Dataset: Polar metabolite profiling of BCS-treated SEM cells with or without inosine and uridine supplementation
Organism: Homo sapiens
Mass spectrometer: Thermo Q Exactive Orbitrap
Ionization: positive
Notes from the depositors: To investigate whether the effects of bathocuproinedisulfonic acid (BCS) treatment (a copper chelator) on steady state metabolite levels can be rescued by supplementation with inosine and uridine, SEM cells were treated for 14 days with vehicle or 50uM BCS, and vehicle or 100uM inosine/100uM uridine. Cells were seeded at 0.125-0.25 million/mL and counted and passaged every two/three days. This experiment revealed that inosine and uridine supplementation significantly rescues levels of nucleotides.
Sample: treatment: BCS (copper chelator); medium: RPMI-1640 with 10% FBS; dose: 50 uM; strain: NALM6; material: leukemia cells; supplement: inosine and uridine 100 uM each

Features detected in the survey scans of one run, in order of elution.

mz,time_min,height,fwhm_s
115.054,0.09,1.4e5,12
322.318,0.09,9.0e4,9
425.362,0.11,1.0e5,21
434.334,0.11,8.8e4,11
469.328,0.13,9.2e4,15
212.143,0.13,6.9e4,12
73.716,0.13,6.6e4,70
593.597,0.15,1.2e5,8
686.437,0.15,8.1e4,38
127.050,0.15,6.9e4,84
403.118,0.17,3.5e5,19
155.045,0.17,9.9e4,94
248.222,0.17,8.9e4,6
287.090,0.17,7.9e4,21
311.179,0.19,5.4e5,18
147.055,0.19,1.0e5,48
258.206,0.19,7.8e4,92
682.421,0.21,8.9e4,72
141.091,0.21,7.3e4,91
319.284,0.21,6.6e4,13
250.987,0.23,1.1e6,14
271.115,0.23,1.3e5,25
252.101,0.23,1.2e5,17
138.066,0.23,1.0e5,39
234.091,0.23,9.2e4,13
238.122,0.23,6.7e4,13
117.102,0.23,5.9e4,15
283.078,0.25,8.0e5,32
153.139,0.25,9.6e4,13
165.127,0.25,6.4e4,13
195.186,0.27,1.6e5,17
181.170,0.29,2.9e5,19
167.154,0.29,1.9e5,17
223.217,0.29,9.1e4,18
306.300,0.31,6.8e4,11
243.206,0.33,5.9e4,27
299.073,0.35,1.2e5,49
215.183,0.35,7.2e4,85
588.423,0.35,5.1e4,11
549.507,0.37,3.7e5,104
680.432,0.37,7.6e4,54
269.084,0.39,1.1e5,26
88.112,0.39,7.7e4,10
156.081,0.41,2.2e5,21
620.490,0.41,1.4e5,99
272.098,0.41,1.4e5,25
341.360,0.41,6.4e4,8
137.071,0.41,5.6e4,26
319.299,0.41,5.6e4,13
359.371,0.43,1.3e5,53
475.414,0.43,1.0e5,37
271.226,0.43,8.5e4,87
115.075,0.43,5.7e4,8
132.065,0.43,5.6e4,11
145.076,0.45,2.6e5,19
184.112,0.45,9.3e4,24
168.138,0.45,5.7e4,12
330.336,0.47,2.8e5,37
124.039,0.49,8.1e4,86
384.310,0.49,7.3e4,72
195.138,0.49,7.3e4,20
223.096,0.49,6.0e4,14
75.608,0.49,5.7e4,48
179.107,0.49,5.4e4,12
90.055,0.49,5.3e4,23
274.274,0.51,1.0e6,25
246.242,0.51,4.1e5,23
367.132,0.51,9.6e4,33
285.205,0.51,6.0e4,10
147.117,0.51,5.1e4,16
135.102,0.53,9.4e4,99
191.164,0.53,6.5e4,84
392.312,0.55,5.9e4,23
218.211,0.57,2.8e5,24
331.339,0.57,6.7e4,13
142.086,0.59,8.6e4,84
272.185,0.59,7.5e4,66
358.367,0.61,5.1e5,68
85.076,0.61,2.7e5,12
98.071,0.61,1.3e5,13
72.162,0.61,9.2e4,95
99.055,0.61,7.2e4,18
101.060,0.61,6.8e4,75
156.077,0.61,6.4e4,26
437.373,0.61,6.1e4,18
210.157,0.61,6.0e4,16
377.325,0.61,5.8e4,19
126.066,0.61,5.7e4,7
227.175,0.61,5.3e4,17
263.081,0.63,2.1e5,36
267.195,0.63,8.7e4,97
240.142,0.63,5.5e4,13
384.295,0.67,1.3e5,99
619.525,0.67,8.5e4,80
537.536,0.67,6.3e4,37
312.253,0.67,5.6e4,18
169.122,0.67,5.5e4,16
114.055,0.69,7.0e4,92
185.092,0.69,6.9e4,42
651.470,0.69,6.6e4,42
152.107,0.71,5.1e4,14
139.075,0.73,7.1e4,21
396.915,0.73,5.0e4,10
198.112,0.73,5.0e4,12
565.567,0.75,7.6e4,78
277.179,0.75,7.2e4,13
299.258,0.75,6.1e4,77
813.682,0.75,6.1e4,14
144.138,0.75,5.7e4,17
71.939,0.77,9.5e5,13
72.050,0.77,4.3e5,101
368.263,0.77,9.5e4,94
647.514,0.79,1.3e5,99
71.086,0.79,6.4e4,61
415.211,0.79,6.2e4,35
193.122,0.79,5.7e4,44
214.144,0.81,6.5e4,23
683.417,0.81,6.3e4,14
440.943,0.81,6.1e4,47
370.279,0.81,6.1e4,37
522.252,0.83,7.4e4,88
421.128,0.85,5.9e4,17
211.096,0.85,5.8e4,26
354.227,0.85,5.5e4,7
648.404,0.85,5.5e4,70
125.096,0.85,5.2e4,7
254.121,0.87,6.3e4,31
648.506,0.89,6.0e4,76
386.326,0.89,5.9e4,35
100.076,0.91,6.2e4,54
147.117,0.93,6.2e4,13
243.206,0.93,5.3e4,20
71.939,0.95,9.0e5,8
85.076,0.95,4.8e5,10
228.159,0.95,6.2e4,59
366.320,0.95,5.2e4,28
319.284,0.95,5.1e4,10
449.337,0.97,6.7e4,36
179.143,0.97,6.2e4,27
194.154,0.99,6.9e4,17
343.154,0.99,5.8e4,13
126.055,0.99,5.4e4,14
169.134,0.99,5.1e4,47
415.211,0.99,5.1e4,10
844.434,1.01,8.7e4,91
377.325,1.01,5.9e4,16
230.202,1.01,5.0e4,8
343.295,1.03,7.3e4,80
173.201,1.03,6.8e4,86
195.138,1.03,6.7e4,54
448.363,1.03,5.1e4,23
154.050,1.05,7.5e4,87
164.067,1.05,6.4e4,17
90.055,1.05,5.1e4,19
71.939,1.07,8.8e5,6
115.075,1.07,6.4e4,66
211.133,1.07,6.1e4,75
294.227,1.07,5.7e4,53
392.313,1.07,5.4e4,22
249.184,1.07,4.9e4,12
298.127,1.09,6.0e4,43
758.567,1.11,5.0e4,10
772.618,1.11,4.9e4,6
71.939,1.13,8.8e5,12
290.240,1.13,7.7e4,93
223.096,1.13,6.3e4,7
133.086,1.13,4.9e4,17
85.076,1.15,4.8e5,6
380.336,1.15,9.1e4,90
240.143,1.15,5.2e4,32
468.389,1.17,9.4e4,92
117.102,1.17,5.9e4,18
398.373,1.17,5.7e4,17
196.170,1.17,5.2e4,7
419.236,1.17,5.0e4,22
489.361,1.19,7.2e4,75
277.179,1.19,5.7e4,16
160.097,1.19,5.7e4,19
796.539,1.21,6.3e4,47
89.060,1.21,5.8e4,35
222.112,1.21,5.8e4,28
355.223,1.21,5.6e4,7
184.073,1.21,5.5e4,22
273.253,1.21,5.1e4,16
336.311,1.23,7.4e4,76
227.175,1.23,6.4e4,29
257.222,1.23,5.6e4,28
294.206,1.23,5.6e4,22
139.075,1.25,6.0e4,49
343.154,1.25,5.2e4,8
329.153,1.25,4.9e4,17
477.368,1.27,5.9e4,29
179.143,1.27,5.7e4,35
190.107,1.29,1.3e5,94
144.138,1.29,6.2e4,45
213.168,1.29,5.3e4,19
374.362,1.29,5.2e4,37
579.535,1.29,5.0e4,10
173.137,1.29,4.9e4,11
251.000,1.31,6.3e4,35
